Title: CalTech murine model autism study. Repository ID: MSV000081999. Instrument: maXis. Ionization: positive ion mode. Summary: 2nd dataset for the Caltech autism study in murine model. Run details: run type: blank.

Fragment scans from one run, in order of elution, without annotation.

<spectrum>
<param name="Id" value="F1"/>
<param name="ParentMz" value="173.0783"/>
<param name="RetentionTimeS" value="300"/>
<m_z>84.0802 90.9029 108.9620 122.0159 129.0993 131.9299 132.0086 132.0609 140.1322 149.9421 150.0130 150.9654 151.9683 155.9758 167.9543 168.9048 173.0777</m_z>
<h>35 36 29 27 36 35 56 25 22 203 182 27 35 33 53 36 999</h>
</spectrum>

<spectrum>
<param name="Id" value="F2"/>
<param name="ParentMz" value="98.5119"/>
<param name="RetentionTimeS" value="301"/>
<m_z>78.0021 86.0087 87.0060 96.0075</m_z>
<h>264 224 631 999</h>
</spectrum>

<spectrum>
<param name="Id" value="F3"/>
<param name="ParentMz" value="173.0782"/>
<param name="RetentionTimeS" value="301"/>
<m_z>109.1010 126.9237 133.1051 149.9339 150.0126 150.9677 151.9417 155.0798 155.9675 158.0607 167.9431 168.9782 173.0785</m_z>
<h>77 51 70 156 187 75 44 33 47 68 68 77 999</h>
</spectrum>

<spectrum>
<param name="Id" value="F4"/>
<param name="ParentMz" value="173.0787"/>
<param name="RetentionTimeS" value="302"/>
<m_z>97.1032 112.0867 131.9279 132.9551 149.9240 149.9421 150.0139 151.9169 155.1049 155.1795 157.1211 167.9378 171.0691 173.0783</m_z>
<h>95 82 48 58 56 40 156 80 77 32 50 45 154 999</h>
</spectrum>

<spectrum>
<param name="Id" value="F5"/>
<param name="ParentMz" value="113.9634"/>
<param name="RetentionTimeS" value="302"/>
<m_z>83.0595 90.9474 100.9442</m_z>
<h>272 999 172</h>
</spectrum>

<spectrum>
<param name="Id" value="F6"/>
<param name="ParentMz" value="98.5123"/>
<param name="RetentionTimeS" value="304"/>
<m_z>87.0040 90.9474 96.0086</m_z>
<h>999 206 452</h>
</spectrum>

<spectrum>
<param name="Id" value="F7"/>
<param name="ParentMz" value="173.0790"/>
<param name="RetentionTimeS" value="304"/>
<m_z>131.9980 132.9588 149.9390 150.9014 150.9443 150.9701 154.0423 155.1013 173.0773</m_z>
<h>58 48 141 50 46 48 46 48 999</h>
</spectrum>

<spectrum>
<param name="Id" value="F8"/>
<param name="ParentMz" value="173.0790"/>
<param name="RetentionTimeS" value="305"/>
<m_z>115.0732 131.9289 132.0036 133.9276 139.1158 149.9326 149.9566 150.0153 150.9723 154.1233 155.9728 157.1238 165.1003 167.9521 168.9523 173.0783</m_z>
<h>62 65 144 60 52 76 87 92 71 73 157 49 60 49 33 999</h>
</spectrum>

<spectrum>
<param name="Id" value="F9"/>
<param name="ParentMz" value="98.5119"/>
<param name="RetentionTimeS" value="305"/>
<m_z>86.9872 87.0034 88.0041 95.0110 96.0100</m_z>
<h>175 999 160 199 732</h>
</spectrum>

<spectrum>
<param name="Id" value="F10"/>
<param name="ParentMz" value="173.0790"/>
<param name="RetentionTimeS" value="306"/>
<m_z>106.9814 114.0941 118.9005 128.0990 131.0039 149.9421 150.0153 151.0539 155.9733 163.9871 167.9564 173.0771</m_z>
<h>63 38 53 44 67 97 216 69 105 51 49 999</h>
</spectrum>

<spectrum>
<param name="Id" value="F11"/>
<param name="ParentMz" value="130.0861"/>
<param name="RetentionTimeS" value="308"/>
<m_z>84.0792 87.0420 130.0836</m_z>
<h>92 94 999</h>
</spectrum>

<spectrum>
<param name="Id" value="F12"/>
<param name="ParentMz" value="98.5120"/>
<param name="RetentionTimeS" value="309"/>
<m_z>80.9662 87.0038 90.9486 96.0094</m_z>
<h>226 999 169 919</h>
</spectrum>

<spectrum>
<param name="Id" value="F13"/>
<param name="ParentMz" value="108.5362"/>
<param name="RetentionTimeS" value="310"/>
<m_z>87.0033 87.1010 95.0104 96.0092 98.0130 100.0295 104.0192</m_z>
<h>470 247 705 999 235 341 317</h>
</spectrum>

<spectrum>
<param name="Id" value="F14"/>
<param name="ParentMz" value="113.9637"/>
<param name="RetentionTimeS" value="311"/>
<m_z>86.0585 90.9490 99.0264 100.0266 100.9406 108.9579 113.9641</m_z>
<h>150 381 194 443 169 144 999</h>
</spectrum>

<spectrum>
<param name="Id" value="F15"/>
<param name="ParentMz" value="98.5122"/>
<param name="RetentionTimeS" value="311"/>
<m_z>77.9993 87.0037 96.0098</m_z>
<h>180 254 999</h>
</spectrum>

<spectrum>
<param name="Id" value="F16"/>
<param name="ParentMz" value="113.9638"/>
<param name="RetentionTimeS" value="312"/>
<m_z>83.0604 90.9473 100.0263 108.9609 109.0310 113.9652</m_z>
<h>155 999 535 492 84 598</h>
</spectrum>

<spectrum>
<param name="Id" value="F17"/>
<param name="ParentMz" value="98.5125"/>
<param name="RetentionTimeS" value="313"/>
<m_z>87.0050 88.0225 95.9103 96.0101</m_z>
<h>292 112 62 999</h>
</spectrum>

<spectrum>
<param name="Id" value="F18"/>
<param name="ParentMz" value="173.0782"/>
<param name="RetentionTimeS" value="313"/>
<m_z>112.0838 126.9241 131.9297 132.8915 132.9568 144.9900 149.9389 150.0105 154.9379 156.8167 163.0762 167.9465 173.0782</m_z>
<h>46 54 80 62 85 65 204 98 59 31 80 54 999</h>
</spectrum>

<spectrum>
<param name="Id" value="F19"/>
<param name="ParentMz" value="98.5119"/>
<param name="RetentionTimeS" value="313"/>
<m_z>87.0038 89.0707 94.1284 96.0104</m_z>
<h>970 126 107 999</h>
</spectrum>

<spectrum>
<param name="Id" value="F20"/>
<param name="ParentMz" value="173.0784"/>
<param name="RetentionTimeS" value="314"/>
<m_z>90.9026 90.9486 128.0684 131.9236 135.8199 142.0269 144.9960 149.9409 149.9615 150.0116 150.9674 152.1033 153.9556 155.1021 167.9491 168.9750 169.9882 173.0807</m_z>
<h>67 62 77 40 95 107 62 387 92 247 117 40 57 47 37 57 65 999</h>
</spectrum>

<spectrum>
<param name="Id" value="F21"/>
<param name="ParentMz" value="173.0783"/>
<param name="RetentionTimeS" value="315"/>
<m_z>111.9798 116.1035 121.0134 129.9933 131.9312 139.0181 139.0999 142.9537 149.9413 150.0166 150.9671 151.0697 155.9773 157.0955 173.0791</m_z>
<h>25 62 47 35 74 107 27 54 136 71 47 50 30 69 999</h>
</spectrum>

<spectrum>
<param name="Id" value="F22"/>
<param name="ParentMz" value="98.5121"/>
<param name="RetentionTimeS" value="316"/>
<m_z>87.0038 88.0240 96.0098</m_z>
<h>999 338 612</h>
</spectrum>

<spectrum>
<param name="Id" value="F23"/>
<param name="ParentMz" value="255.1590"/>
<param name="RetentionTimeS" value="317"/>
<m_z>95.0836 98.1024 131.9750 135.1229 141.0004 150.9706 151.1489 153.0882 158.0097 173.9855 177.1229 180.0540 185.1484 195.1361 213.0803 218.9695 219.1436 231.0707 237.1034 237.1837 239.1497 240.1528 248.9877 251.0303</m_z>
<h>54 71 88 68 112 71 190 91 88 91 47 135 102 999 71 108 105 51 88 78 75 85 115 64</h>
</spectrum>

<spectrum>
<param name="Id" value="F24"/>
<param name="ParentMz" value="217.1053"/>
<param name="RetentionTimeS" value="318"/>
<m_z>79.0522 117.0002 121.1001 124.9898 130.0853 133.9267 152.0214 154.9458 173.9824 189.0929 192.9803 195.0095 210.9806 217.1052</m_z>
<h>96 114 181 121 100 39 75 156 338 71 82 103 117 999</h>
</spectrum>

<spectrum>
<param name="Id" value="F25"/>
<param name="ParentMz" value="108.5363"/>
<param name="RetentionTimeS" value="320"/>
<m_z>86.9697 87.0060 95.0105 96.0075 96.0918 98.0133 104.0167</m_z>
<h>321 938 826 999 271 382 395</h>
</spectrum>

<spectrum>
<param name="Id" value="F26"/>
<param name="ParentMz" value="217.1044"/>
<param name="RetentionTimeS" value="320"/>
<m_z>164.0653 168.9789 170.9823 173.9891 187.9987 189.9979 203.0206 203.9181</m_z>
<h>999 377 396 415 396 490 415 471</h>
</spectrum>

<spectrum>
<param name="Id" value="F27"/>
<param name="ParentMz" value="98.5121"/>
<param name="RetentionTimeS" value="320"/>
<m_z>87.0040 88.0239 90.9491 96.0091</m_z>
<h>517 335 123 999</h>
</spectrum>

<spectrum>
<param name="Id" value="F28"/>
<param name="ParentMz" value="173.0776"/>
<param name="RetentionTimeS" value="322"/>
<m_z>90.9514 116.1104 121.0043 149.9080 149.9433 149.9626 149.9882 150.0138 155.9761 163.9945 167.9485 169.9484 173.0774</m_z>
<h>88 85 47 61 162 96 69 259 94 58 58 52 999</h>
</spectrum>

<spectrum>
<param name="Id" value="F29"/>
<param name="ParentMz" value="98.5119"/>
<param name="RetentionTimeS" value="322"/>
<m_z>87.0084 88.0239 90.9491 96.0107</m_z>
<h>368 675 184 999</h>
</spectrum>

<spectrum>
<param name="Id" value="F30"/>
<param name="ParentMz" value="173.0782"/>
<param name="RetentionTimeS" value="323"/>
<m_z>114.9501 115.0404 131.9514 149.9387 150.0152 150.9666 155.9761 167.9503 168.0155 173.0766</m_z>
<h>113 134 96 312 175 213 79 82 55 999</h>
</spectrum>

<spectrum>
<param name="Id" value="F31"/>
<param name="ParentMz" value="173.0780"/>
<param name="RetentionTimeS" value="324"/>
<m_z>131.9281 139.1136 140.0718 147.0829 149.9429 150.0126 154.9286 155.9765 167.9478 173.0782</m_z>
<h>180 100 75 61 169 64 58 55 30 999</h>
</spectrum>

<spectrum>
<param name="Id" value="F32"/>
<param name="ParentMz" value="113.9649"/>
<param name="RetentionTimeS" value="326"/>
<m_z>90.9472 113.9636</m_z>
<h>527 999</h>
</spectrum>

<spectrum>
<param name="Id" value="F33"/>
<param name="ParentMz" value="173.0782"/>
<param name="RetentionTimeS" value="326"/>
<m_z>74.9290 84.9602 111.1163 112.9863 115.1089 131.9303 132.9646 133.9220 149.9406 149.9628 150.0139 150.9635 151.0113 155.9771 157.1224 167.9468 167.9724 171.0912 173.0777</m_z>
<h>47 59 59 79 84 165 93 44 98 57 39 64 52 79 66 66 42 64 999</h>
</spectrum>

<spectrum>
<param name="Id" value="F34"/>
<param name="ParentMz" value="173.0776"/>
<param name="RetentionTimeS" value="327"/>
<m_z>87.0454 116.1075 126.0823 129.9919 130.9646 131.9302 155.9730 157.1239 167.9469 173.0779</m_z>
<h>45 28 57 47 38 102 111 85 90 999</h>
</spectrum>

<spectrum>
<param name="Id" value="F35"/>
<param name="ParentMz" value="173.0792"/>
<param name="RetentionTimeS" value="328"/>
<m_z>106.9802 132.9613 133.9699 149.9422 150.0177 150.8997 150.9709 151.9412 154.9811 155.9733 157.1197 167.0150 169.9524 173.0799</m_z>
<h>81 189 57 153 102 42 129 57 66 75 66 60 54 999</h>
</spectrum>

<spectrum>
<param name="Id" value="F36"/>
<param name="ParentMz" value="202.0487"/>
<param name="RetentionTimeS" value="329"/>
<m_z>87.0338 120.0595 121.9695 129.1353 132.9625 160.9459 162.0394 167.0255 178.1216 182.9833 185.1169 187.1178 196.0115 196.1235 202.0465</m_z>
<h>56 53 99 79 76 79 76 96 59 63 86 135 66 73 999</h>
</spectrum>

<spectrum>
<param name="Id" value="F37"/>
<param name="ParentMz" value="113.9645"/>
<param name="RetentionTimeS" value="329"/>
<m_z>89.9980 100.9432 113.9607</m_z>
<h>247 219 999</h>
</spectrum>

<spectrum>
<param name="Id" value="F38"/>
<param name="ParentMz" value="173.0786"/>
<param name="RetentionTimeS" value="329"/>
<m_z>82.0169 90.9056 93.0671 111.9852 116.0712 122.0200 131.9278 131.9632 132.9554 149.9342 150.0153 150.9448 151.9345 155.9770 156.0739 161.0681 167.9414 169.9981 173.0779</m_z>
<h>59 31 57 27 45 37 37 41 41 33 116 80 53 43 41 71 57 45 999</h>
</spectrum>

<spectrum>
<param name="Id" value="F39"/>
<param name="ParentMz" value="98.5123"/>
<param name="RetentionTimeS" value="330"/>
<m_z>77.9950 87.0020 96.0089</m_z>
<h>161 999 992</h>
</spectrum>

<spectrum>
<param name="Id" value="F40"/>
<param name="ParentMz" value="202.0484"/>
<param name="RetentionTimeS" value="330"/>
<m_z>81.0355 84.9594 87.0409 111.1126 116.9870 129.1288 137.0010 157.0149 167.1046 177.9749 179.0231 188.1175 195.9892 197.1249 202.0485</m_z>
<h>100 87 51 77 69 72 72 54 56 56 66 74 46 87 999</h>
</spectrum>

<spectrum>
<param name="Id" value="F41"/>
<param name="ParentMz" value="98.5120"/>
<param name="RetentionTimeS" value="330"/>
<m_z>87.0060 87.9641 88.0252 96.0080</m_z>
<h>999 224 405 663</h>
</spectrum>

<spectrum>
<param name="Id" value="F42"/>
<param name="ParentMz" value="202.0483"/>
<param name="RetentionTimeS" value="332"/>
<m_z>137.9532 144.0016 147.1379 156.1409 176.0499 185.0746 196.9875 202.0508</m_z>
<h>85 88 112 68 139 129 95 999</h>
</spectrum>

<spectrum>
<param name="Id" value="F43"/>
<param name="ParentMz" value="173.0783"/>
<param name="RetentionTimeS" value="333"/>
<m_z>87.0401 112.1209 114.9491 116.0695 129.0379 131.9278 132.9050 146.9142 149.9453 150.0156 155.9736 167.9465 173.0783</m_z>
<h>39 23 44 78 36 39 30 36 146 176 62 24 999</h>
</spectrum>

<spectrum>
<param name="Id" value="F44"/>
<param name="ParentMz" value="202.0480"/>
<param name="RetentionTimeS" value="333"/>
<m_z>84.9583 87.0297 138.0265 147.1368 150.0048 155.0029 164.9801 177.9772 179.0025 181.9720 196.9708 202.0491</m_z>
<h>55 74 87 60 63 74 60 68 57 76 112 999</h>
</spectrum>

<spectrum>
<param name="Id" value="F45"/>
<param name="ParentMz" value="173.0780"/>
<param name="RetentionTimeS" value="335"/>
<m_z>117.0689 132.0984 139.0108 149.9388 150.0168 150.9733 151.9382 156.9842 167.9708 173.0783</m_z>
<h>86 69 62 169 211 83 80 80 83 999</h>
</spectrum>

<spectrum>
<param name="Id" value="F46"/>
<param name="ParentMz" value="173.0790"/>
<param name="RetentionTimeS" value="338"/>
<m_z>83.0482 98.9747 108.9144 132.0025 149.9398 155.9683 167.9498 173.0784</m_z>
<h>107 54 63 82 338 92 98 999</h>
</spectrum>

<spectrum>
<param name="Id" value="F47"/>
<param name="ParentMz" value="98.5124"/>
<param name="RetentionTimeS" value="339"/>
<m_z>87.0041 96.0095</m_z>
<h>484 999</h>
</spectrum>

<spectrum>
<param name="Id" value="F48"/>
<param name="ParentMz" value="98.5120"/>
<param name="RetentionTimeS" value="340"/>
<m_z>78.0000 81.0307 87.0049 96.0102</m_z>
<h>414 234 584 999</h>
</spectrum>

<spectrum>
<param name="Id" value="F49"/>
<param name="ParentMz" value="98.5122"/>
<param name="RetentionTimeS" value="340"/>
<m_z>86.0055 87.0039 96.0106</m_z>
<h>252 999 512</h>
</spectrum>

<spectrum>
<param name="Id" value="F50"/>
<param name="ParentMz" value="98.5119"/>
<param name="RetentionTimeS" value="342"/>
<m_z>87.0044 88.9526 95.0125 96.0099</m_z>
<h>999 254 161 761</h>
</spectrum>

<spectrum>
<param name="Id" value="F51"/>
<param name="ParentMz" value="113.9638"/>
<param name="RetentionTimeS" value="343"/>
<m_z>90.9477 99.0247 100.9418 108.9591 113.9638</m_z>
<h>222 133 139 350 999</h>
</spectrum>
